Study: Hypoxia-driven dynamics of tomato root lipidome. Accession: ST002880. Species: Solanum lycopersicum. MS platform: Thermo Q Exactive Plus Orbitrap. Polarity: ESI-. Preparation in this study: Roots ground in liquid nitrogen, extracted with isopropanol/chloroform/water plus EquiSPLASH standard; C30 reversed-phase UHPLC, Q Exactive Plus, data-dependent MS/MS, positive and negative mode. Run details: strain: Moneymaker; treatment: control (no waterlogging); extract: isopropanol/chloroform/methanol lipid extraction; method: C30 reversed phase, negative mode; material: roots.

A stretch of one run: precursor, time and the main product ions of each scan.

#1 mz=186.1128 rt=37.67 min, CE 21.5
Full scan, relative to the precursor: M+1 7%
112.9845;3 / 125.0959;66 / 142.0938;2 / 142.8970;15 / 158.8921;24 / 169.0860;3 / 186.1127;100

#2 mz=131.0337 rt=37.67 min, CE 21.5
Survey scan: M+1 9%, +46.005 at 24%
59.0123;12 / 70.0639;88 / 85.0645;45 / 87.0437;100 / 99.9244;10 / 107.0232;8 / 131.0336;55

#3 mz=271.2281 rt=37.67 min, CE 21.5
59.0122;3 / 68.9940;3 / 70.9767;4 / 70.9807;4 / 112.9842;83 / 271.2279;100

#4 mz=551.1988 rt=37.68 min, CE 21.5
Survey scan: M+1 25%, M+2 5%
68.9942;11 / 112.9842;100

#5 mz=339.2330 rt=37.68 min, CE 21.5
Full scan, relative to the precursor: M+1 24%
163.1115;4 / 339.2329;100

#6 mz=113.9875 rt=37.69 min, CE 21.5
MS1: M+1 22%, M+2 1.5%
57.0330;5 / 59.0487;6 / 68.9942;100 / 69.9976;98 / 113.9876;18

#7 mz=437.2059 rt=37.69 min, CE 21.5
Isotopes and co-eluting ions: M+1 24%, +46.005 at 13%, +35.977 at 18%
68.9942;9 / 112.9842;100

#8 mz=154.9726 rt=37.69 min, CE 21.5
58.9899;12 / 60.9856;28 / 68.9942;19 / 112.9842;100 / 154.9728;3

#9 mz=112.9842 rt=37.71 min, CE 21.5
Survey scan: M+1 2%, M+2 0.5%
68.9942;100 / 112.9842;8

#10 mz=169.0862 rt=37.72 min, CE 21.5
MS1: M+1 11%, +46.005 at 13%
70.8764;14 / 71.0487;7 / 83.0488;5 / 97.0643;7 / 125.0592;8 / 125.0959;100 / 141.0909;3 / 169.0862;43

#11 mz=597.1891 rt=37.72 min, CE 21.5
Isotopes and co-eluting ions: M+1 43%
100.9322;16 / 112.9841;16 / 115.9194;51 / 158.9744;100 / 408.9047;3

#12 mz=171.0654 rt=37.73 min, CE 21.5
68.9943;13 / 74.9604;30 / 76.9560;50 / 102.9553;16 / 109.0647;12 / 111.0797;7 / 112.9842;100 / 127.0753;89 / 127.1116;16 / 171.0657;41

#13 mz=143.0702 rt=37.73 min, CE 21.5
71.0125;42 / 99.0440;69 / 113.9252;52 / 143.0699;100

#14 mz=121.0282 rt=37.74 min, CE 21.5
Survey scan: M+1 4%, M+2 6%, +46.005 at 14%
52.6560;2 / 53.8456;2 / 61.9869;2 / 70.5448;5 / 70.5490;9 / 77.3376;2 / 78.4425;2 / 94.0285;4 / 104.7582;2 / 121.0282;100

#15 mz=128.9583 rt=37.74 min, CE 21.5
61.9868;18 / 85.0280;100 / 88.0386;13 / 101.0230;32 / 108.9939;15

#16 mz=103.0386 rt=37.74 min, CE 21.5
57.0331;100 / 59.0123;8 / 59.0487;26 / 61.9869;11 / 103.0387;25

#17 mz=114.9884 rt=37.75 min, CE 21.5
59.0486;4 / 68.9942;100 / 69.9977;5 / 71.0122;10 / 71.0486;7 / 82.8748;4 / 97.9299;8 / 97.9364;4 / 99.9243;26 / 114.9886;7

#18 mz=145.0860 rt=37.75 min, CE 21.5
83.0487;55 / 84.9113;6 / 99.0801;35 / 100.9322;42 / 101.0593;53 / 101.9322;8 / 112.9614;6 / 115.9194;100 / 116.9195;12 / 145.0856;48

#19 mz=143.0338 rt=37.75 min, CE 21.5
50.0724;20 / 67.0549;18 / 70.9770;100 / 99.0440;45

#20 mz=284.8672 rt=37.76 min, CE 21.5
71.0856;5 / 71.0896;4 / 71.0929;4 / 112.9840;15 / 158.8899;7 / 252.8771;100

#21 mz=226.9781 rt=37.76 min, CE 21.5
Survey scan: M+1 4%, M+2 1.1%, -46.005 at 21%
68.9942;8 / 112.9842;100

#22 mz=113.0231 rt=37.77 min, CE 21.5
68.9943;100

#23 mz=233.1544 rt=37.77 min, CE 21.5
112.9843;7 / 138.9988;27 / 157.8843;10 / 158.8921;8 / 159.0652;3 / 159.8927;13 / 188.9410;9 / 200.9394;36 / 201.9400;41 / 233.1523;100

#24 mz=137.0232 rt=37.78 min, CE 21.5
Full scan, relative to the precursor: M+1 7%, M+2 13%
93.0332;100 / 93.0446;20 / 108.0204;28 / 137.0233;92

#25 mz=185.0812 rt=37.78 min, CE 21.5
97.0646;7 / 123.0802;5 / 125.0960;23 / 140.8987;74 / 141.0909;59 / 156.8938;100 / 167.0709;7 / 185.0813;42

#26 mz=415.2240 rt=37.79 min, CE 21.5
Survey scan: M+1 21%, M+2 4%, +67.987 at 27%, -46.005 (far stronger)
58.9162;81 / 112.9843;100 / 358.0264;77 / 368.7740;86

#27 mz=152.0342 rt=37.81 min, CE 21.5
70.8886;11 / 70.8927;6 / 78.9575;6 / 108.0439;8 / 109.0646;4 / 122.0361;4 / 152.0341;100

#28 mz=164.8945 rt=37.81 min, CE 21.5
91.0304;2 / 93.0330;4 / 121.0280;22 / 121.0365;3 / 121.0645;4 / 164.8951;100

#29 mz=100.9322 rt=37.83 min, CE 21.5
57.0332;5 / 100.9320;100

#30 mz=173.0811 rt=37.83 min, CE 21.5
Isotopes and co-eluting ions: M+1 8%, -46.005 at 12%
59.0123;5 / 70.0384;17 / 78.9529;6 / 111.0802;69 / 112.9842;14 / 129.0545;4 / 129.0906;5 / 155.8857;5 / 156.8942;5 / 173.0810;100

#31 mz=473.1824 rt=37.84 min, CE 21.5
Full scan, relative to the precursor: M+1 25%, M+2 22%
68.9943;8 / 112.9842;100

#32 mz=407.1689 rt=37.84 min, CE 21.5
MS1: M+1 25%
68.9942;5 / 71.0871;10 / 71.0910;6 / 71.0942;5 / 112.9842;100 / 277.3195;3 / 311.3278;3

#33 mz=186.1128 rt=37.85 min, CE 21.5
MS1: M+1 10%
99.9240;2 / 112.9839;3 / 125.0958;60 / 142.8970;17 / 143.0701;2 / 156.8946;2 / 158.8920;23 / 169.0861;2 / 186.1126;100

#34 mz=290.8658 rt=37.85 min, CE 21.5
164.8883;11 / 258.8473;4 / 258.8756;100

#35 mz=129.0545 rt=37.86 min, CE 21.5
61.9868;40 / 85.0280;100 / 101.0229;31 / 129.0544;29

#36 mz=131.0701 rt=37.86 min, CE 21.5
69.0330;13 / 85.0643;40 / 87.0436;100 / 113.0230;21 / 113.9249;12 / 131.0701;61

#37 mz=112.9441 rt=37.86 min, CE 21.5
68.9942;100

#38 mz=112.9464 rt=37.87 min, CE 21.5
68.9942;100

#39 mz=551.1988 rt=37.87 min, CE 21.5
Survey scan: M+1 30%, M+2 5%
68.9942;11 / 112.9842;100

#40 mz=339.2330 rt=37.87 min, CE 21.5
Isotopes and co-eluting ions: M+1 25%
163.1115;3 / 339.2329;100

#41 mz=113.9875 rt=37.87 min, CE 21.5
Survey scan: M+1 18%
57.0330;4 / 59.0487;5 / 68.9942;100 / 69.9976;77 / 113.9877;16

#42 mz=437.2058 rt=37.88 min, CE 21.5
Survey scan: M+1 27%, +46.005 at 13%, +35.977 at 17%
68.9942;10 / 112.9842;100

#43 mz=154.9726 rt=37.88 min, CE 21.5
58.9899;12 / 60.9856;26 / 68.9942;19 / 112.9842;100

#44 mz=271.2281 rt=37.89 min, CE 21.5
68.9943;4 / 70.0636;16 / 112.9842;75 / 271.2278;100

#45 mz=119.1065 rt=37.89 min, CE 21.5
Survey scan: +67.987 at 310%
50.9411;20 / 61.9868;100 / 96.0374;24 / 100.9240;27

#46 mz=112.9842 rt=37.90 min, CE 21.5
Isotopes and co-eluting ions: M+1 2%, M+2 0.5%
68.9942;100 / 112.9842;10

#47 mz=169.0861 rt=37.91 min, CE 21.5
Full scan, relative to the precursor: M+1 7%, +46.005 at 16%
70.8787;5 / 71.0486;7 / 97.0642;6 / 123.0801;5 / 125.0593;7 / 125.0959;100 / 169.0859;35

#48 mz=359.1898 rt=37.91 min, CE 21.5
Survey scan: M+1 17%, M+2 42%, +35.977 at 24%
53.0159;3 / 68.8878;100 / 84.0712;3 / 190.8876;3 / 233.1655;13 / 295.1826;8

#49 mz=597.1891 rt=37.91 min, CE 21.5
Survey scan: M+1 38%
100.9321;17 / 112.9843;13 / 115.9195;49 / 158.9744;100

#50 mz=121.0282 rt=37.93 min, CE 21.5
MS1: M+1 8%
69.4272;17 / 69.4315;16 / 70.2664;3 / 71.1309;2 / 78.7123;2 / 86.7855;2 / 94.0281;5 / 97.2685;3 / 98.3937;2 / 121.0282;100

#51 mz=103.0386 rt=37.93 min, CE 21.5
57.0331;100 / 59.0485;16 / 63.0672;5 / 99.0787;5 / 103.0386;28

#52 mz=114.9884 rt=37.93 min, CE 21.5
59.0123;4 / 59.0488;5 / 68.9942;100 / 71.0123;5 / 71.0487;4 / 75.8865;4 / 97.9299;5 / 99.9242;18 / 114.9884;11

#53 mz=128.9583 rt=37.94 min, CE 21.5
55.0496;12 / 61.9867;12 / 85.0281;100 / 101.0228;55

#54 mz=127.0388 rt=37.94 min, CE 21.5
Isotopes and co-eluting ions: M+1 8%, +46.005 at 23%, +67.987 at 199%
68.9170;27 / 71.0125;28 / 83.0487;100 / 84.9890;35 / 113.8750;29 / 127.0388;77

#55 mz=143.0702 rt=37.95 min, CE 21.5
55.0771;48 / 75.0070;73 / 99.0440;70 / 113.9250;68 / 143.0700;100

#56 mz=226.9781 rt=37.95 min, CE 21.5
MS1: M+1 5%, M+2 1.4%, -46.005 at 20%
68.9942;8 / 112.9842;100

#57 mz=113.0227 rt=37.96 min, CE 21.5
68.9942;100

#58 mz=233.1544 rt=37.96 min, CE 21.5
112.9840;8 / 138.9989;23 / 157.8842;10 / 158.8835;5 / 158.8922;9 / 159.8929;12 / 188.9417;7 / 200.9394;36 / 201.9403;37 / 233.1523;100

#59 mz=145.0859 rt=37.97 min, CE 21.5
53.0046;6 / 70.9261;31 / 83.0487;53 / 99.0801;36 / 100.9323;42 / 101.0592;53 / 115.9193;100 / 116.9196;11 / 127.0386;6 / 145.0857;49

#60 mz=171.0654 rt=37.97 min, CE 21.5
68.9942;8 / 70.9768;28 / 74.9604;24 / 76.9561;47 / 102.9554;18 / 109.0641;10 / 111.0803;8 / 112.9843;100 / 127.0751;82 / 171.0655;42

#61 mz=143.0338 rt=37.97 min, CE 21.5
71.0850;100 / 71.0896;69 / 71.0928;33 / 132.8807;30

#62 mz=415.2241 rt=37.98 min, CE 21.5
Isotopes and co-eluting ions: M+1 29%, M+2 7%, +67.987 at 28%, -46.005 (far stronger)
131.9814;87 / 203.9597;100 / 233.2773;100 / 247.3005;92 / 375.8176;91

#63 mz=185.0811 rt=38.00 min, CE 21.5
97.0644;5 / 123.0805;10 / 125.0958;25 / 140.8988;64 / 141.0543;4 / 141.0909;67 / 156.8938;100 / 156.9975;4 / 167.0707;4 / 185.0812;45

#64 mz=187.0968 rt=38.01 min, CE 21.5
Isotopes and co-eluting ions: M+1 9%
59.0123;2 / 99.9244;3 / 125.0959;51 / 126.0993;3 / 142.8971;13 / 143.8978;16 / 158.8917;17 / 159.8929;21 / 169.0863;2 / 187.0969;100

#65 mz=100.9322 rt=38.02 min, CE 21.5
57.0329;4 / 100.9321;100

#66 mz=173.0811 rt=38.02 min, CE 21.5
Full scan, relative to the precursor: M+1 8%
59.0122;6 / 70.0397;18 / 76.9574;4 / 78.9534;5 / 111.0802;62 / 112.9840;8 / 127.1115;4 / 129.0905;6 / 156.8938;4 / 173.0810;100

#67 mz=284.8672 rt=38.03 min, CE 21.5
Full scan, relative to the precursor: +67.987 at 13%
112.9841;16 / 158.8894;10 / 252.8770;100

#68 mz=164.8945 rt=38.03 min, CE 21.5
71.0850;4 / 71.0893;7 / 71.0926;5 / 93.0330;3 / 121.0282;25 / 121.0648;4 / 149.0076;3 / 164.8951;100

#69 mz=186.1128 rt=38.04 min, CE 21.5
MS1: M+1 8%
99.9244;2 / 125.0959;61 / 127.8879;2 / 142.8967;12 / 158.8920;24 / 169.0862;4 / 186.1127;100

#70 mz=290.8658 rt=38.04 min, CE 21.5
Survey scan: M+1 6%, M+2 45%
164.8880;10 / 258.8477;4 / 258.8756;100

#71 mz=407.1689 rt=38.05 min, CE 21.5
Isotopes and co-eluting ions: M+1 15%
68.9943;9 / 70.3999;26 / 94.6386;3 / 112.9842;100 / 152.2399;3 / 167.6691;5 / 233.3583;4

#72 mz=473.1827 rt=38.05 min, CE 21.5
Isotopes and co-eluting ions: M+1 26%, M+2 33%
68.9943;8 / 112.9842;100

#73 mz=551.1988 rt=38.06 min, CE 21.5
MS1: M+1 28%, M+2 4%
68.9942;11 / 112.9842;100

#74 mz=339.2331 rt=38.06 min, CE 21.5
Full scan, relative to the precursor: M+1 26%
163.1116;4 / 339.2330;100

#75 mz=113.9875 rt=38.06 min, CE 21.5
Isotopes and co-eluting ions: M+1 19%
59.0487;5 / 68.9942;100 / 69.9976;86 / 113.9876;17

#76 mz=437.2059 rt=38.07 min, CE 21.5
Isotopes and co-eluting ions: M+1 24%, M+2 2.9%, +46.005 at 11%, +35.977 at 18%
68.9942;8 / 70.0957;4 / 112.9842;100

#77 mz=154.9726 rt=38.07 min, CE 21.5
58.9899;11 / 60.9856;26 / 68.9942;22 / 111.0802;3 / 112.9842;100

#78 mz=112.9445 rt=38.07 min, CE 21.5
68.9942;100

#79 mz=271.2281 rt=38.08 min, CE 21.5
68.9941;4 / 70.0646;15 / 112.9842;68 / 226.9778;2 / 271.2279;100

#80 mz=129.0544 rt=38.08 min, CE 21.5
61.9868;33 / 85.0280;100 / 101.0229;23 / 119.0949;10 / 129.0543;24

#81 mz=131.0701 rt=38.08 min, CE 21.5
71.0833;19 / 71.0887;27 / 71.0920;23 / 85.0645;47 / 87.0438;100 / 113.0470;11 / 113.9251;18 / 116.1449;11 / 131.0702;95

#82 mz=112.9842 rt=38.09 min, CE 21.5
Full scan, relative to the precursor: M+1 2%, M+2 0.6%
68.9942;100 / 112.9843;9

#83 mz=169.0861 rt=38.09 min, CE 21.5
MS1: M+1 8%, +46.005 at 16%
71.0487;10 / 97.0642;7 / 125.0593;11 / 125.0959;100 / 169.0861;50

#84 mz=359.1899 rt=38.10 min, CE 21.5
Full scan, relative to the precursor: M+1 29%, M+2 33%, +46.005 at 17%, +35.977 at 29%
70.9383;45 / 70.9425;92 / 84.9004;21 / 88.9609;21 / 112.9843;81 / 123.8333;23 / 127.9681;20 / 233.1662;100 / 295.1815;42 / 339.9054;24

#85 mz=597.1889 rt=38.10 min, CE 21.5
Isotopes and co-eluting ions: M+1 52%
100.9320;20 / 112.9842;13 / 115.9193;48 / 158.9744;100

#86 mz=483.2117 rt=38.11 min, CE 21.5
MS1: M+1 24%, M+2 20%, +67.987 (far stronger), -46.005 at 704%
70.0847;29 / 70.0888;100 / 84.1057;13 / 112.9839;46 / 115.9194;33 / 158.9741;73 / 363.9778;14

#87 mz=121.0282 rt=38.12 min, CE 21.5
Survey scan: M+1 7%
90.9966;2 / 94.0284;4 / 95.0213;3 / 121.0281;100

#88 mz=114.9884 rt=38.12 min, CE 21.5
59.0121;4 / 59.0487;4 / 68.9942;100 / 71.0125;8 / 71.0487;4 / 97.9295;4 / 98.0229;4 / 99.9243;21 / 112.9874;3 / 114.9885;14

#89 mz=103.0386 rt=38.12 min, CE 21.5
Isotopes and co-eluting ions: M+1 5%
54.9297;4 / 57.0331;100 / 59.0123;5 / 59.0486;20 / 103.0387;23

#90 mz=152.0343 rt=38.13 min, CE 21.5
53.0726;3 / 78.9577;4 / 108.0440;8 / 109.0278;4 / 152.0341;100

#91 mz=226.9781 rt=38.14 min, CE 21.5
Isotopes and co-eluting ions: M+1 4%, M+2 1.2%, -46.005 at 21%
68.9942;8 / 112.9842;100

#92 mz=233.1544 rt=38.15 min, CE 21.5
112.9843;8 / 138.9987;26 / 157.8838;8 / 158.8829;4 / 158.8921;9 / 159.8931;10 / 188.9419;6 / 200.9395;36 / 201.9401;39 / 233.1523;100

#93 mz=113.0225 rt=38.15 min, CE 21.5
68.9942;100

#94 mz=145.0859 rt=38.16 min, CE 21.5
70.9260;29 / 83.0488;56 / 99.0798;27 / 99.9244;6 / 100.9323;32 / 101.0594;62 / 115.9193;100 / 116.9193;10 / 124.1423;6 / 145.0857;59

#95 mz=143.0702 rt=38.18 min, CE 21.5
52.9168;50 / 65.8881;55 / 99.0438;75 / 143.0701;100

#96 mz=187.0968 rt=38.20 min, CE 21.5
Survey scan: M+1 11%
70.0544;7 / 99.9244;4 / 115.9194;3 / 125.0958;52 / 126.0992;3 / 142.8971;11 / 143.8977;13 / 158.8918;18 / 159.8928;23 / 187.0969;100

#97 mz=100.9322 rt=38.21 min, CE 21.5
57.0331;4 / 100.9321;100

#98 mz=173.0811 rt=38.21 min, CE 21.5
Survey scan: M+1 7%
59.0123;6 / 70.0400;19 / 76.9573;6 / 78.9531;5 / 111.0802;60 / 112.9844;11 / 129.0546;5 / 155.8857;5 / 156.8936;6 / 173.0810;100

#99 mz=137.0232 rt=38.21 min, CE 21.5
93.0332;100 / 93.0444;21 / 108.0205;13 / 137.0232;69

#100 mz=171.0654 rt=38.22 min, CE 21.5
59.0125;7 / 68.9941;8 / 74.9603;28 / 76.9560;48 / 102.9549;11 / 109.0643;15 / 112.9842;100 / 127.0751;98 / 127.1115;14 / 171.0650;38
